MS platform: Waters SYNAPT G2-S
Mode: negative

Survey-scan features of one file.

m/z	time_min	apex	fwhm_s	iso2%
293.212	3.37	1.9e2	99	-
451.215	3.37	1.8e2	49	-
199.099	3.37	1.8e2	52	-
181.012	3.37	1.2e2	14	-
365.202	3.45	2.3e2	90	-
409.147	3.45	1.6e2	69	-
223.030	3.45	1.5e2	46	-
194.990	3.45	1.2e2	26	-
367.216	3.50	2.1e2	46	-
354.219	3.50	2.0e2	187	-
208.026	3.50	1.4e2	44	-
378.276	3.50	1.2e2	15	-
165.020	3.55	2.3e2	81	-
571.349	3.55	2.1e2	99	-
251.130	3.55	2.1e2	69	-
387.287	3.55	2.1e2	127	-
299.187	3.55	2.0e2	101	-
223.135	3.55	1.8e2	35	-
267.160	3.55	1.8e2	26	-
429.287	3.55	1.5e2	40	-
429.157	3.55	1.4e2	21	-
323.124	3.60	2.2e2	46	-
557.335	3.60	1.5e2	40	-
951.679	3.60	1.5e2	18	-
223.101	3.60	1.3e2	61	-
269.176	3.65	2.4e2	72	-
503.321	3.65	2.4e2	133	-
353.143	3.65	2.3e2	148	-
222.088	3.65	2.1e2	18	-
469.286	3.65	2.0e2	55	-
431.189	3.65	2.0e2	165	-
473.305	3.65	1.9e2	145	-
251.094	3.65	1.8e2	43	-
269.248	3.65	1.8e2	55	-
1018.662	3.65	1.8e2	270	-
641.429	3.65	1.7e2	23	-
423.163	3.65	1.5e2	67	-
124.040	3.65	1.5e2	18	-
267.125	3.65	1.4e2	55	-
186.039	3.70	2.5e2	32	-
